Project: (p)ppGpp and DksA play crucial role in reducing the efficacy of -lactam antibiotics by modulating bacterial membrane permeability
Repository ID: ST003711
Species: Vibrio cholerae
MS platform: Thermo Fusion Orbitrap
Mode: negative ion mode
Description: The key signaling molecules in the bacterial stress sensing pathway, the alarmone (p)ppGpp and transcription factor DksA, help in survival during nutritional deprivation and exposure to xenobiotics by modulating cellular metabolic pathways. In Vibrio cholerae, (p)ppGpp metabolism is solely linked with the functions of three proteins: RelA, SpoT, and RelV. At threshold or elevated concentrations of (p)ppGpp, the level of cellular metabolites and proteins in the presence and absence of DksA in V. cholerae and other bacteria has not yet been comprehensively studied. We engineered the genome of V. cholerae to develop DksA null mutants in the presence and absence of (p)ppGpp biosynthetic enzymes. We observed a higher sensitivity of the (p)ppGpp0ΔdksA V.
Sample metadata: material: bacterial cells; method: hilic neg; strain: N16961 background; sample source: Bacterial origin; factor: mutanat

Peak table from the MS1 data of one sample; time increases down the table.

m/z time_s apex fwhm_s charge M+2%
148.0614 1002 7.3e3 235 - -
354.8201 1002 4.9e3 42 - -
220.9960 1002 4.6e3 59 - -
352.9193 1002 4.4e3 30 - -
408.7710 1005 4.5e3 102 - -
174.9924 1007 4.1e4 236 1 -
314.9803 1009 1.3e4 432 - -
157.0519 1009 4.3e3 14 - -
115.0399 1010 3.8e4 37 - -
129.0556 1012 3.5e4 61 - -
494.9575 1012 7.5e3 26 - -
388.9129 1012 6.1e3 120 - -
75.0086 1014 4.5e4 116 - -
194.9556 1017 6.5e3 90 - -
242.9855 1019 5.9e3 101 - -
111.0086 1019 4.5e3 165 - -
662.7673 1019 4.4e3 111 - -
221.0667 1021 5.5e3 43 - -
352.9451 1023 9.8e3 127 - -
428.8568 1023 5.0e3 88 - -
624.7464 1023 4.7e3 55 - -
223.0200 1024 4.3e3 114 - -
250.9817 1026 4.9e3 69 - -
143.0210 1028 4.6e3 149 - -
336.8880 1028 4.5e3 45 - -
159.0662 1028 4.4e3 24 - -
157.0869 1030 3.6e4 47 - -
87.0198 1030 6.3e3 200 - -
156.0050 1030 4.7e3 107 - -
105.0192 1031 3.0e4 214 - -
115.0399 1033 4.1e4 12 - -
223.0824 1033 6.7e3 160 - -
290.9359 1036 5.4e3 22 - -
492.8555 1036 5.2e3 240 - -
664.7650 1038 4.6e3 55 - -
115.0399 1040 3.8e4 7 - -
129.0555 1041 3.4e4 19 - -
211.1340 1043 4.4e3 30 - -
240.7982 1043 4.4e3 101 - -
426.8005 1045 5.1e3 18 - -
98.0246 1047 3.2e4 54 - -
115.0399 1048 3.6e4 18 - -
534.8480 1048 5.6e3 40 - -
136.0515 1048 5.3e3 52 - -
143.0712 1050 3.4e4 77 - -
141.0304 1050 4.7e3 30 - -
88.0402 1052 1.4e4 760 - -
218.0065 1052 1.2e4 397 - -
514.8186 1054 4.7e3 22 - -
228.0082 1055 5.6e3 216 - -
133.9496 1055 4.7e3 47 - -
147.0298 1055 4.5e3 11 - -
296.9189 1055 4.3e3 75 - -
72.9929 1057 1.6e4 111 - -
270.2158 1057 5.2e3 200 - -
225.1861 1057 4.9e3 57 - -
556.8866 1057 4.5e3 31 - -
322.7441 1059 4.5e3 133 - -
566.7692 1059 4.4e3 21 - -
158.1266 1059 4.4e3 17 - -
129.0556 1061 3.9e4 57 - -
85.0041 1061 8.0e3 109 - -
590.8140 1061 4.3e3 17 - -
185.0819 1062 8.7e3 90 - -
492.8556 1062 5.7e3 108 - -
115.0399 1064 3.9e4 12 - -
173.1182 1064 6.6e3 90 - -
127.0011 1066 3.6e4 88 - -
114.0195 1066 1.5e4 406 - -
185.1183 1066 1.5e4 765 - -
151.0512 1066 5.3e3 24 - -
134.0470 1069 3.4e4 12 - -
140.9860 1069 1.1e4 220 - -
176.9359 1069 6.8e3 75 - -
272.9135 1069 4.6e3 146 - -
506.7480 1071 4.5e3 9 - -
117.0192 1073 1.9e4 738 - -
130.0589 1073 4.5e3 23 - -
473.2184 1073 4.5e3 51 - -
83.0249 1074 2.6e4 19 - -
128.0352 1076 1.5e4 781 - -
96.9599 1076 5.1e3 116 - -
144.0746 1078 4.4e3 26 - -
132.0301 1078 4.4e3 91 - -
558.8925 1080 4.4e3 61 - -
241.1810 1081 5.9e3 9 - -
530.8499 1081 4.3e3 24 - -
208.9943 1081 4.3e3 29 - -
134.0471 1083 3.3e4 42 - -
120.9276 1083 4.4e3 143 - -
171.1026 1085 3.9e4 638 - -
240.9164 1094 7.9e3 227 - -
248.8688 1095 4.9e3 91 - -
360.9324 1097 5.5e3 89 - -
662.7672 1097 5.1e3 126 - -
267.1968 1097 4.5e3 102 - -
83.0249 1099 2.6e4 24 - -
412.9574 1099 8.7e3 99 - -
168.1029 1099 4.4e3 61 - -
250.9817 1099 4.3e3 33 - -
220.1469 1100 2.4e4 155 1 -
98.0246 1102 3.3e4 101 - -
113.0242 1102 1.0e4 96 - -
220.9960 1102 4.8e3 59 - -
370.9467 1102 4.4e3 28 - -
670.8376 1102 4.3e3 89 - -
530.7925 1104 4.7e3 44 - -
271.2280 1104 4.5e3 31 - -
444.8231 1106 5.5e3 33 - -
103.0035 1108 5.6e3 268 - -
272.8381 1108 4.7e3 52 - -
278.9866 1108 4.3e3 43 - -
556.8868 1111 4.4e3 19 - -
336.7782 1113 5.0e3 27 - -
524.7715 1113 4.4e3 68 - -
640.7206 1114 4.7e3 9 - -
468.9239 1118 5.2e3 14 - -
286.8901 1120 2.1e4 682 - -
221.0667 1120 4.8e3 64 - -
134.0471 1121 3.5e4 12 - -
157.0869 1121 3.4e4 69 - -
171.0661 1121 6.9e3 59 - -
506.8055 1121 6.5e3 38 - -
382.8865 1121 4.8e3 80 - -
208.9943 1121 4.4e3 12 - -
510.9344 1121 4.4e3 23 - -
112.0402 1123 5.6e3 74 - -
173.0818 1123 4.3e3 158 - -
550.7956 1123 4.3e3 12 - -
129.0556 1125 3.9e4 24 - -
172.1059 1127 5.5e3 82 - -
143.0712 1130 3.7e4 87 - -
518.6984 1130 5.1e3 22 - -
111.0450 1130 4.8e3 21 - -
378.9044 1131 4.5e3 111 - -
127.0147 1133 7.2e3 61 - -
123.0086 1133 6.0e3 50 - -
108.0203 1133 5.1e3 190 - -
157.0869 1135 3.8e4 10 - -
87.0086 1135 1.7e4 583 - -
117.0555 1135 9.9e3 482 - -
103.0399 1135 8.4e3 70 - -
215.0328 1135 5.5e3 95 - -
140.0352 1135 4.9e3 66 - -
280.9274 1137 5.5e3 89 - -
191.1077 1137 5.5e3 33 - -
686.8116 1137 4.7e3 70 - -
510.9344 1137 4.4e3 18 - -
588.7512 1137 4.3e3 26 - -
187.0975 1139 7.2e3 178 - -
127.0399 1140 6.3e3 60 - -
112.9991 1140 6.0e3 124 - -
296.9188 1140 4.9e3 35 - -
141.0555 1140 4.8e3 102 - -
144.0746 1140 4.6e3 82 - -
236.9713 1140 4.4e3 33 - -
129.0556 1142 3.8e4 23 - -
171.1026 1142 3.4e4 160 - -
116.0351 1142 1.6e4 524 - -
328.9007 1142 9.5e3 141 - -
199.0975 1142 5.3e3 34 - -
157.0507 1142 4.5e3 144 - -
127.0011 1144 3.5e4 28 - -
169.0869 1144 6.2e3 53 - -
330.8981 1145 6.0e3 75 - -
624.7464 1145 4.7e3 33 - -
124.0402 1147 1.4e4 301 - -
223.0200 1147 5.5e3 45 - -
163.0763 1147 5.0e3 43 - -
338.8935 1149 6.1e3 234 - -
119.0249 1149 5.9e3 81 - -
102.0195 1151 1.2e4 415 - -
232.9791 1151 8.0e3 133 - -
214.9495 1151 4.5e3 31 - -
143.0712 1153 3.7e4 68 - -
168.9805 1153 1.2e4 102 - -
291.0275 1153 7.6e3 164 - -
375.2485 1153 7.0e3 59 - -
115.0399 1154 4.1e4 25 - -
160.9113 1154 2.5e4 52 - -
145.0869 1154 1.2e4 728 - -
158.0902 1154 4.7e3 35 - -
336.9712 1154 4.6e3 49 - -
135.0310 1154 4.4e3 119 - -
100.0038 1156 8.3e3 74 - -
153.0304 1156 7.0e3 32 - -
129.0192 1158 6.1e3 158 - -
83.0249 1160 3.6e4 51 - -
157.0869 1160 3.3e4 80 - -
212.9893 1160 8.3e3 246 - -
180.0877 1160 6.8e3 98 - -
270.2076 1160 5.2e3 16 - -
267.1968 1160 4.3e3 46 - -
138.0307 1160 4.3e3 34 - -
84.0089 1162 1.4e4 34 - -
92.0252 1162 1.1e4 109 - -
178.8429 1162 1.0e4 68 - -
130.0508 1162 6.5e3 44 - -
114.0559 1162 5.6e3 21 - -
412.8262 1162 4.6e3 27 - -
160.9113 1163 2.7e4 28 - -
297.2437 1163 2.2e4 14 1 -
309.1747 1163 1.4e4 9 - -
125.0355 1163 1.1e4 121 - -
421.2268 1163 1.0e4 5 - -
295.2280 1163 7.0e3 14 - -
155.0461 1163 5.0e3 146 - -
240.7982 1163 4.9e3 32 - -
94.0296 1163 4.8e3 43 - -
183.1026 1163 4.5e3 42 - -
225.1861 1163 4.5e3 116 - -
141.0304 1163 4.3e3 86 - -
162.0770 1163 4.3e3 48 - -
158.9117 1165 2.9e4 86 - -
409.1459 1165 1.8e4 9 - -
222.9681 1165 1.3e4 236 - -
113.0355 1165 1.0e4 49 - -
169.8745 1165 8.4e3 60 - -
122.0358 1165 7.4e3 52 - -
395.1304 1165 7.1e3 7 - -
353.2006 1165 6.6e3 7 - -
241.2174 1167 3.8e4 11 1 -
293.1795 1167 3.0e4 7 - -
423.1614 1167 1.6e4 9 - -
271.2281 1167 8.6e3 14 - -
323.1689 1167 8.4e3 7 - -
385.1015 1167 6.5e3 7 - -
221.9706 1167 5.5e3 53 - -
267.2331 1169 1.7e4 9 - -
299.2594 1169 1.2e4 12 - -
136.9910 1169 8.4e3 92 - -
96.0089 1169 7.8e3 57 - -
337.2057 1169 7.2e3 11 - -
321.2108 1169 5.8e3 7 - -
295.2645 1169 5.2e3 7 - -
127.0011 1170 2.4e4 7 - -
157.0519 1170 1.1e4 19 - -
108.0202 1170 6.9e3 52 - -
107.0249 1170 6.4e3 44 - -
82.0296 1170 6.3e3 34 - -
178.0621 1170 5.7e3 66 - -
148.0515 1170 5.1e3 23 - -
148.9731 1170 5.1e3 50 - -
83.0249 1172 4.4e4 28 - -
116.9723 1172 4.2e4 14 - -
220.9710 1172 3.8e4 237 - -
109.0406 1172 2.6e4 43 - -
264.9610 1172 1.3e4 357 - -
228.0045 1172 1.3e4 275 - -
95.0249 1172 1.2e4 79 - -
136.0515 1172 9.0e3 21 - -
202.9604 1172 7.7e3 52 - -
130.0409 1172 6.9e3 55 - -
144.0566 1172 6.3e3 32 - -
124.0515 1172 6.1e3 53 - -
309.2803 1172 5.6e3 9 - -
280.9380 1172 4.8e3 43 - -
369.3013 1172 4.6e3 7 - -
352.2131 1174 3.2e4 12 1 -
234.1500 1174 3.1e4 11 1 -
115.0399 1174 3.0e4 57 - -
328.1687 1174 2.2e4 12 - -
97.0406 1174 1.7e4 34 - -
137.0355 1174 1.2e4 737 - -
118.0409 1174 1.1e4 71 - -
171.0676 1174 1.0e4 12 - -
311.2958 1174 8.8e3 18 - -
337.3115 1174 8.6e3 20 - -
164.0716 1174 8.6e3 52 - -
221.1548 1174 8.3e3 19 - -
235.1214 1174 7.8e3 16 - -
86.0245 1174 7.7e3 46 - -
134.0358 1174 7.6e3 39 - -
123.0198 1174 5.3e3 37 - -
172.9578 1176 3.3e4 340 - -
224.1657 1176 2.4e4 78 - -
172.0628 1176 1.1e4 21 - -
148.0259 1176 9.1e3 25 - -
330.1658 1176 9.0e3 11 - -
80.9166 1176 6.4e3 121 - -
116.0252 1176 4.5e3 7 - -
142.0409 1176 4.3e3 9 - -
91.0300 1178 2.4e4 43 - -
167.9832 1178 1.7e4 258 - -
467.2441 1178 1.5e4 9 - -
206.1551 1178 9.3e3 9 - -
436.8707 1178 7.5e3 139 - -
184.9943 1178 5.8e3 104 - -
139.0512 1178 4.5e3 37 - -
123.9019 1179 2.1e4 43 - -
171.0676 1179 1.0e4 16 - -
114.9361 1179 7.1e3 11 - -
125.8989 1179 6.9e3 41 - -
132.0566 1179 6.7e3 41 - -
534.8482 1179 6.4e3 60 - -
422.9615 1179 5.7e3 12 - -
404.9525 1179 5.0e3 37 - -
105.0456 1179 4.8e3 44 - -
624.7464 1179 4.4e3 48 - -
360.9324 1179 4.3e3 25 - -
156.0050 1179 4.3e3 104 - -
106.0409 1181 2.8e4 44 - -
164.0208 1181 1.0e4 59 - -
414.3591 1181 8.8e3 12 - -
229.0018 1181 8.6e3 168 - -
123.0562 1181 7.4e3 141 - -
492.8369 1181 6.7e3 43 - -
384.8835 1181 6.5e3 25 - -
144.0453 1181 6.4e3 27 - -
344.9313 1181 6.4e3 28 - -
420.9652 1181 6.3e3 18 - -
378.8924 1181 5.8e3 18 - -
350.9225 1181 4.6e3 16 - -
252.9787 1181 4.3e3 12 - -
125.9001 1183 8.9e3 37 - -
460.9152 1183 8.7e3 77 - -
416.8479 1183 7.0e3 21 - -
120.0565 1183 6.4e3 99 - -
442.9075 1183 6.0e3 12 - -
558.8925 1183 4.9e3 55 - -
336.8880 1183 4.5e3 94 - -
662.4771 1185 3.8e4 20 1 -
688.4929 1185 1.9e4 21 - -
394.8594 1185 1.6e4 92 - -
519.3484 1185 7.5e3 20 - -
414.8505 1185 6.4e3 106 - -
409.3115 1185 6.2e3 14 - -
646.7935 1185 6.2e3 74 - -
418.8450 1185 5.0e3 9 - -
340.8909 1185 4.3e3 25 - -
194.9058 1186 7.3e3 66 - -
514.8186 1186 5.5e3 80 - -
420.7788 1186 4.5e3 35 - -
158.9700 1188 4.3e4 30 - -
459.3272 1188 1.6e4 18 1 -
196.9943 1188 1.4e4 80 - -
254.8907 1188 8.7e3 78 - -
157.0519 1188 7.4e3 82 - -
244.9612 1190 9.7e3 88 - -
689.4963 1190 7.6e3 28 - -
470.7900 1190 7.0e3 12 - -
452.8183 1190 4.4e3 25 - -
94.9804 1192 1.8e4 156 - -
466.8129 1192 1.6e4 223 - -
590.7488 1192 4.9e3 34 - -
352.8678 1192 4.8e3 67 - -
318.9218 1192 4.5e3 14 - -
145.0505 1192 4.2e3 18 - -
154.9472 1193 8.2e3 46 - -
78.9187 1193 6.5e3 184 - -
114.9801 1195 4.2e4 25 - -
135.8946 1195 9.1e3 108 - -
690.5083 1195 7.9e3 25 - -
530.7925 1195 6.9e3 62 - -
274.8542 1195 4.9e3 74 - -
686.7286 1195 4.6e3 19 - -
296.8825 1197 2.3e4 66 - -
468.8105 1197 1.1e4 99 - -
448.8469 1197 8.3e3 60 - -
134.9444 1197 7.2e3 39 - -
506.8054 1197 6.8e3 89 - -
189.0894 1197 6.3e3 30 - -
112.9991 1197 5.1e3 32 - -
312.7339 1197 4.7e3 16 - -
236.9186 1199 1.8e4 82 - -
318.8644 1199 1.3e4 62 - -
416.8414 1199 7.5e3 53 - -
432.8728 1199 7.2e3 39 - -
566.7695 1199 6.5e3 51 - -
378.8857 1199 6.0e3 111 - -
582.6782 1199 5.8e3 89 - -
352.9193 1199 4.6e3 25 - -
96.9599 1199 4.5e3 43 - -
544.7225 1201 5.6e3 82 - -
334.8957 1202 1.8e4 53 - -
468.7923 1202 7.9e3 44 - -
121.0390 1202 7.2e3 219 - -
136.9414 1202 5.0e3 161 - -
252.8926 1204 3.6e4 89 - -
272.8562 1204 2.1e4 121 - -
370.8334 1204 1.8e4 749 - -
108.0213 1204 6.9e3 28 - -
604.7253 1204 6.1e3 37 - -
160.9681 1204 5.2e3 39 - -
622.7500 1204 4.4e3 55 - -
350.8697 1206 1.7e4 99 - -
410.8261 1206 6.0e3 69 - -
212.8741 1208 1.5e4 99 - -
540.7456 1208 7.9e3 94 - -
180.8400 1208 7.0e3 27 - -
298.8806 1208 5.2e3 48 - -
310.8513 1209 1.6e4 96 - -
526.7689 1209 7.1e3 106 - -
470.7898 1209 5.3e3 37 - -
640.7199 1209 5.2e3 34 - -
100.9855 1209 4.8e3 23 - -
136.8916 1211 2.3e4 119 - -
432.8154 1211 1.0e4 74 - -
506.7480 1211 8.4e3 74 - -
588.7513 1211 6.2e3 73 - -
